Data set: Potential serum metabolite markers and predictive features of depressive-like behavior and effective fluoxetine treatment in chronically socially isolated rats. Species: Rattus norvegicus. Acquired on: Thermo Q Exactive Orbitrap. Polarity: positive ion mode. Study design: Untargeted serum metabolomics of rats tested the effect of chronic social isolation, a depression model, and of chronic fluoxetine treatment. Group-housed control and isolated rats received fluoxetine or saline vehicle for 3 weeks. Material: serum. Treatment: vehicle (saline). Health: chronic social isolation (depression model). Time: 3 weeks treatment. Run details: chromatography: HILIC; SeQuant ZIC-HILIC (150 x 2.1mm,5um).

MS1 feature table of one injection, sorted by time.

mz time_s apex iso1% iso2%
102.0548 1369 2.7e5 - -
61.0286 1369 2.1e5 - -
67.0417 1369 1.5e5 - -
111.9842 1369 1.2e5 - -
209.9456 1369 1.0e5 - -
183.9851 1369 9.9e4 - -
213.9824 1369 9.4e4 - -
158.0961 1369 8.7e4 - -
331.9140 1369 5.7e4 - -
124.0585 1369 5.4e4 - -
103.9550 1369 4.6e4 - -
130.5331 1369 4.1e4 - -
110.5215 1369 3.9e4 - -
165.0099 1369 3.5e4 - -
223.9611 1369 3.4e4 - -
89.5065 1369 3.4e4 - -
243.0169 1369 3.3e4 - -
238.1149 1369 2.6e4 - -
141.9535 1369 2.5e4 - -
139.9955 1369 2.5e4 - -
318.8856 1369 2.4e4 - -
178.0859 1369 2.4e4 - -
101.0609 1369 2.0e4 - -
215.0108 1369 1.9e4 - -
372.3179 1369 1.9e4 - -
224.0112 1372 1.4e6 7 -
196.0164 1372 7.7e5 7 -
155.9735 1372 2.9e5 - -
195.0051 1372 2.8e5 - -
328.9144 1372 2.0e5 10 -
342.9301 1372 9.5e4 - -
222.0159 1372 9.2e4 - -
372.9405 1372 4.5e4 - -
198.0320 1372 4.3e4 - -
402.9009 1372 4.1e4 - -
129.9583 1372 3.9e4 - -
250.9718 1372 3.5e4 - -
312.9421 1372 3.5e4 - -
215.9795 1372 3.3e4 - -
181.9927 1372 2.8e4 - -
183.9816 1372 2.8e4 - -
326.9190 1372 2.7e4 - -
139.9626 1372 2.5e4 - -
96.9603 1372 2.4e4 - -
301.9034 1372 2.3e4 - -
151.0154 1372 2.2e4 - -
105.9532 1372 2.2e4 - -
167.9816 1372 2.1e4 - -
172.1328 1372 2.1e4 - -
211.0033 1372 1.9e4 - -
134.0598 1372 1.9e4 - -
145.0969 1372 1.8e4 - -
138.9950 1379 1.4e6 5 -
141.9579 1379 4.1e5 - -
153.0106 1379 3.7e5 7 6
169.9769 1379 3.6e5 - -
157.0056 1379 2.6e5 - -
137.9872 1379 2.3e5 - -
113.9632 1379 2.2e5 - -
152.9946 1379 2.0e5 - -
128.9505 1379 1.9e5 - -
136.9998 1379 9.1e4 - -
97.9681 1379 8.3e4 - -
179.0137 1379 8.2e4 - -
155.9903 1379 7.7e4 - -
172.9560 1379 6.5e4 - -
194.0371 1379 5.0e4 - -
83.0797 1379 3.9e4 - -
287.8879 1379 3.5e4 - -
109.0222 1379 3.5e4 - -
152.1067 1379 3.0e4 - -
153.9784 1379 2.8e4 - -
98.5119 1379 2.6e4 - -
155.9870 1379 2.6e4 - -
171.9927 1379 2.5e4 - -
110.0198 1382 5.2e5 - -
180.0215 1382 5.1e5 - -
180.9894 1382 5.0e5 - -
238.0267 1382 1.7e5 - -
182.9763 1382 5.5e4 - -
194.0211 1382 4.3e4 - -
178.0262 1382 2.8e4 - -
199.9749 1382 2.2e4 - -
276.1952 1382 1.9e4 - -
84.0572 1385 3.9e5 - -
201.9905 1385 1.5e5 - -
216.0062 1385 6.8e4 - -
174.9531 1385 2.2e4 - -
144.1381 1385 2.0e4 - -
70.0651 1389 1.1e5 - -
110.5215 1389 3.7e4 - -
234.9271 1389 2.5e4 - -
277.2000 1389 2.2e4 - -
193.1431 1389 2.0e4 - -
90.0912 1392 7.1e5 - -
114.0660 1392 4.3e5 - -
141.1131 1392 2.5e5 - -
72.0807 1392 2.2e5 - -
189.0729 1392 7.0e4 - -
371.3145 1392 6.3e4 - -
